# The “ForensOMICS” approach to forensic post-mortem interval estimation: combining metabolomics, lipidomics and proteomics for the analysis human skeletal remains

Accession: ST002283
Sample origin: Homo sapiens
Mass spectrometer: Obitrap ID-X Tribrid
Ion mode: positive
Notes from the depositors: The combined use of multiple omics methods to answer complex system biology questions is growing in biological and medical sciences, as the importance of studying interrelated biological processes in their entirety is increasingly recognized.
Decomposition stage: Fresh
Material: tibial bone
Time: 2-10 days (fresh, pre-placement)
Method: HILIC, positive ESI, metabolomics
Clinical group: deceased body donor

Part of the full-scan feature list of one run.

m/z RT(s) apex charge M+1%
103.099 243 1.4e5 - -
382.208 243 1.0e5 - -
282.119 243 1.4e5 - -
245.112 244 2.4e5 - -
120.080 244 1.1e5 - -
158.024 245 1.7e5 - -
130.090 245 7.6e4 - -
141.113 246 3.6e5 1 15
161.114 246 2.2e5 - -
443.339 246 1.0e5 - -
160.683 246 7.4e4 - -
294.246 246 6.5e4 - -
274.139 246 6.3e4 - -
118.086 246 3.6e5 - -
160.680 246 1.5e5 - -
159.538 247 1.6e5 - -
144.113 247 1.2e5 - -
544.336 247 9.2e4 - -
246.108 247 8.8e4 - -
140.081 247 1.4e5 - -
187.126 247 6.3e4 - -
229.081 248 6.7e4 - -
494.320 248 6.6e4 - -
160.100 249 3.7e5 - -
328.197 249 2.0e5 - -
880.111 249 1.7e5 - -
731.958 249 1.6e5 - -
268.089 249 1.6e5 - -
384.224 249 1.4e5 - -
640.534 249 1.4e5 - -
489.313 249 1.2e5 2 50
252.133 249 1.1e5 - -
173.462 249 9.8e4 - -
612.502 249 8.2e4 - -
197.128 249 7.6e4 - -
406.206 249 7.6e4 - -
848.513 249 6.8e4 - -
624.955 249 6.7e4 - -
612.759 249 6.4e4 - -
622.394 249 6.3e4 - -
553.019 249 6.3e4 - -
249.159 250 1.4e5 - -
153.065 250 7.5e4 - -
170.092 250 1.4e5 - -
311.170 250 9.7e4 - -
155.117 250 8.9e4 - -
428.249 250 8.8e4 - -
385.148 250 8.8e4 - -
463.227 250 8.0e4 - -
567.694 250 6.8e4 - -
125.071 250 6.7e4 - -
133.031 251 3.5e5 - -
363.165 251 9.5e4 - -
279.156 251 9.0e4 - -
510.354 251 7.7e4 - -
150.058 251 1.7e5 - -
124.086 252 1.5e5 - -
424.218 252 1.2e5 - -
172.040 252 8.9e4 - -
385.208 252 8.5e4 - -
346.139 252 6.7e4 - -
441.245 253 1.4e5 - -
154.097 253 4.0e5 - -
592.752 253 2.0e5 - -
158.128 253 1.9e5 - -
300.154 253 1.9e5 - -
275.102 253 1.8e5 - -
247.107 253 1.8e5 - -
112.086 253 1.6e5 - -
160.133 253 1.3e5 - -
553.724 253 1.2e5 - -
135.091 253 1.1e5 - -
155.129 253 1.0e5 - -
467.260 253 1.0e5 - -
644.408 253 8.3e4 - -
670.326 253 6.7e4 - -
539.717 253 6.5e4 - -
286.139 253 6.3e4 - -
754.473 253 6.3e4 - -
141.102 254 9.9e4 - -
139.047 254 1.0e5 - -
203.138 255 2.9e5 1 12
156.076 255 2.0e5 - -
489.242 255 1.7e5 - -
329.181 255 1.0e5 - -
351.163 255 2.5e5 - -
669.322 255 1.7e5 - -
365.179 255 1.5e5 - -
312.154 255 1.5e5 - -
322.136 255 1.3e5 - -
110.060 255 1.1e5 - -
325.148 255 6.5e4 - -
315.165 255 6.5e4 - -
337.148 256 8.8e4 - -
177.024 256 8.0e4 - -
152.081 256 7.8e4 - -
721.505 256 7.5e4 - -
378.175 257 1.3e5 - -
379.158 257 6.9e4 - -
356.192 257 7.5e4 - -
436.216 257 7.5e4 - -
144.065 257 6.6e4 - -
212.069 258 1.5e5 - -
158.092 258 9.8e4 - -
114.102 258 2.4e5 - -
184.107 258 1.1e5 - -
357.176 258 9.3e4 - -
278.110 258 9.2e4 - -
266.110 258 8.5e4 - -
508.375 259 2.7e5 1 30
173.462 259 1.1e5 - -
240.095 259 9.4e4 - -
238.118 259 9.1e4 - -
887.607 259 8.7e4 - -
477.242 259 7.9e4 - -
236.100 260 2.2e5 - -
799.555 260 1.6e5 - -
861.667 260 9.0e4 - -
252.095 260 8.8e4 - -
455.260 260 7.5e4 - -
414.234 260 6.9e4 - -
518.320 260 2.4e5 1 23
173.460 260 2.1e5 - -
214.118 260 1.8e5 - -
126.102 260 1.8e5 - -
111.091 260 1.5e5 - -
128.106 260 1.4e5 - -
491.875 260 1.4e5 3 60
115.086 260 1.3e5 - -
563.736 260 1.3e5 - -
822.070 260 1.2e5 - -
401.261 260 1.2e5 - -
378.191 260 1.0e5 - -
554.392 260 8.9e4 - -
842.023 260 8.5e4 - -
555.854 260 8.0e4 - -
602.943 260 7.7e4 - -
462.232 260 7.6e4 - -
624.955 260 7.6e4 - -
735.021 260 7.3e4 - -
325.186 260 7.2e4 - -
511.828 260 7.1e4 - -
533.841 260 7.0e4 - -
109.076 260 6.9e4 - -
184.985 260 6.3e4 - -
137.045 261 2.2e5 - -
596.376 261 7.7e4 - -
305.085 261 7.4e4 - -
136.075 261 6.6e4 - -
820.010 262 9.5e4 - -
595.418 262 7.2e4 - -
252.108 263 1.1e5 - -
278.061 264 3.3e5 - -
201.159 264 2.9e5 1 12
307.137 264 2.8e5 - -
548.726 264 2.3e5 - -
280.059 264 2.1e5 - -
100.087 264 2.0e5 - -
602.441 264 2.0e5 - -
493.649 264 1.7e5 - -
463.078 264 1.7e5 - -
384.235 264 1.6e5 - -
727.023 264 1.3e5 - -
532.239 264 1.3e5 1 31
762.531 264 1.3e5 1 44
527.040 264 1.1e5 - -
622.439 264 1.0e5 - -
583.074 264 9.2e4 - -
625.727 264 9.1e4 - -
729.590 264 8.2e4 - -
156.113 264 7.8e4 - -
211.107 264 7.8e4 - -
518.051 264 7.6e4 - -
115.075 264 6.6e4 - -
440.249 264 6.4e4 - -
268.128 264 1.3e5 - -
330.213 264 6.5e4 - -
627.434 264 6.5e4 - -
208.107 265 8.4e4 - -
285.155 265 2.3e5 - -
371.192 265 1.9e5 1 18
533.025 266 1.3e5 - -
242.113 266 7.5e4 - -
393.174 266 7.5e4 - -
172.107 267 6.9e4 - -
471.022 267 1.0e5 - -
237.035 268 3.1e5 - -
482.019 268 3.0e5 1 14
221.016 268 2.1e5 - -
469.024 268 1.7e5 - -
300.037 268 8.9e4 - -
407.060 268 6.4e4 - -
200.102 268 4.0e5 - -
183.076 268 3.5e5 1 11
128.081 268 2.3e5 - -
239.033 268 1.8e5 - -
126.066 268 1.7e5 - -
269.002 268 1.6e5 - -
405.063 268 1.0e5 - -
223.014 268 9.3e4 - -
245.160 268 8.4e4 - -
369.176 268 6.8e4 - -
267.004 269 3.0e5 - -
438.297 269 1.3e5 - -
788.607 269 1.3e5 - -
155.081 269 1.1e5 - -
456.244 269 1.0e5 - -
170.081 269 2.7e5 - -
419.061 269 1.3e5 - -
596.711 269 1.0e5 - -
169.097 269 1.0e5 - -
688.433 269 7.2e4 - -
253.129 270 8.0e4 - -
494.323 271 3.7e5 1 32
478.974 271 1.4e5 - -
495.040 271 1.1e5 - -
421.058 271 8.1e4 - -
666.420 271 7.1e4 - -
735.021 271 6.9e4 - -
309.095 271 6.9e4 - -
497.037 271 6.8e4 - -
627.100 271 6.6e4 - -
431.078 271 6.6e4 - -
198.123 271 2.2e5 - -
197.091 271 2.0e5 - -
342.213 271 1.5e5 - -
329.192 271 1.5e5 - -
109.076 271 1.4e5 - -
146.092 271 1.1e5 - -
700.555 271 9.3e4 - -
819.508 271 8.8e4 - -
143.081 272 2.4e5 - -
157.060 272 1.8e5 - -
329.181 272 1.6e5 - -
316.197 272 1.6e5 - -
110.060 272 1.4e5 - -
203.138 272 1.0e5 - -
877.662 272 9.2e4 - -
312.165 272 7.5e4 - -
651.119 272 6.5e4 - -
298.139 272 6.3e4 - -
643.404 274 2.9e5 - -
482.359 274 2.6e5 - -
552.350 274 1.9e5 - -
728.586 274 1.6e5 - -
182.089 274 1.5e5 - -
181.144 274 1.5e5 - -
192.076 274 1.5e5 - -
876.659 274 1.4e5 - -
312.154 274 1.2e5 - -
622.102 274 1.2e5 - -
249.122 274 1.1e5 - -
554.058 274 1.0e5 - -
841.521 274 9.1e4 - -
482.323 274 7.7e4 - -
646.968 274 7.3e4 - -
499.286 274 6.2e4 - -
201.159 274 3.2e5 1 10
114.102 274 1.7e5 - -
351.163 274 1.3e5 - -
168.065 274 1.0e5 - -
552.482 274 9.5e4 - -
816.638 275 2.0e5 - -
920.685 275 1.5e5 - -
534.051 275 1.5e5 - -
721.505 275 1.3e5 - -
539.048 275 1.3e5 - -
195.160 275 1.2e5 - -
400.218 275 1.0e5 - -
582.035 275 1.0e5 - -
710.447 275 8.2e4 - -
793.062 275 7.3e4 - -
713.007 275 7.1e4 - -
614.482 275 6.7e4 - -
173.462 276 2.1e5 - -
843.581 276 1.4e5 - -
596.508 276 1.4e5 - -
422.201 276 1.2e5 - -
397.207 276 1.0e5 - -
815.075 276 8.1e4 - -
732.459 276 7.8e4 - -
393.209 276 7.6e4 - -
666.129 276 7.4e4 - -
833.636 276 7.3e4 - -
524.707 276 7.0e4 - -
668.981 276 6.9e4 - -
327.381 276 6.6e4 - -
528.906 276 6.5e4 - -
281.121 277 8.0e4 - -
144.113 278 3.2e5 - -
244.128 278 1.3e5 - -
901.623 278 1.3e5 - -
266.110 278 1.6e5 - -
567.694 278 6.8e4 - -
572.932 279 6.9e4 - -
173.460 279 2.1e5 - -
597.750 279 9.9e4 - -
585.334 279 9.0e4 - -
112.050 279 9.0e4 - -
285.155 279 8.7e4 - -
185.091 279 6.6e4 - -
114.054 279 6.3e4 - -
151.086 280 1.1e5 - -
280.126 280 9.1e4 - -
170.128 281 3.9e5 1 7
325.232 281 2.1e5 1 17
170.092 281 1.1e5 - -
159.076 281 1.0e5 - -
165.102 281 8.0e4 - -
110.071 281 8.0e4 - -
343.161 282 1.2e5 - -
199.071 282 3.2e5 1 12
339.166 282 1.5e5 - -
254.053 282 1.1e5 - -
171.076 282 1.1e5 - -
534.386 282 8.9e4 - -
355.160 283 2.3e5 1 16
365.143 283 1.8e5 - -
377.143 283 1.7e5 - -
533.716 283 1.6e5 - -
300.154 283 1.2e5 - -
964.711 283 1.1e5 - -
356.192 283 1.0e5 - -
284.160 283 9.9e4 - -
577.867 283 9.7e4 - -
636.778 283 8.5e4 - -
508.993 283 8.4e4 - -
865.594 283 8.3e4 - -
378.174 283 8.1e4 - -
261.155 283 8.1e4 - -
553.019 283 7.3e4 - -
761.536 283 7.2e4 - -
921.689 283 6.9e4 - -
385.148 283 6.6e4 - -
363.165 284 1.4e5 - -
371.192 284 8.9e4 - -
379.161 284 6.7e4 - -
292.126 285 7.2e4 - -
468.307 285 2.0e5 1 27
329.192 285 1.3e5 - -
211.118 285 9.7e4 - -
309.095 285 8.2e4 - -
271.139 286 2.7e5 - -
316.197 286 1.1e5 - -
183.076 287 2.2e5 - -
226.118 287 2.1e5 - -
287.232 287 1.3e5 - -
201.134 287 8.0e4 - -
183.112 287 7.8e4 - -
492.244 287 2.6e5 1 31
130.097 287 1.9e5 - -
119.060 287 6.8e4 - -
192.112 289 2.6e5 1 11
244.128 290 1.3e5 - -
226.068 290 8.8e4 - -
429.245 290 6.6e4 - -
145.133 291 7.9e4 - -
312.154 292 2.8e5 - -
173.460 292 1.5e5 - -
305.156 292 1.0e5 - -
245.160 292 9.8e4 - -
125.070 292 8.8e4 - -
888.108 292 7.0e4 - -
273.155 292 6.6e4 - -
804.487 292 6.6e4 - -
351.163 292 3.0e5 - -
577.742 292 2.4e5 - -
311.170 292 2.0e5 - -
646.467 292 2.0e5 - -
753.469 292 2.0e5 1 36
442.229 292 1.8e5 - -
539.048 292 1.7e5 - -
797.997 292 1.3e5 - -
330.165 292 1.2e5 - -
468.244 292 1.2e5 - -
841.521 292 1.2e5 2 77
744.581 292 1.1e5 - -
656.529 292 1.1e5 - -
256.128 292 1.0e5 - -
349.183 292 9.8e4 - -
508.456 292 9.6e4 - -
295.137 292 9.4e4 - -
822.571 292 9.0e4 - -
496.420 292 8.9e4 - -
393.209 292 8.8e4 - -
394.352 292 8.6e4 - -
411.223 292 7.9e4 - -
105.065 292 7.5e4 - -
129.078 292 7.4e4 - -
864.035 292 7.0e4 - -
111.055 293 7.7e4 - -
153.113 294 1.2e5 - -
755.529 295 4.1e5 - -
326.377 295 3.1e5 - -
709.443 295 2.6e5 2 81
687.430 295 2.6e5 2 105
734.519 295 2.6e5 - -
836.085 295 2.6e5 - -
199.107 295 2.4e5 - -
578.077 295 2.2e5 - -
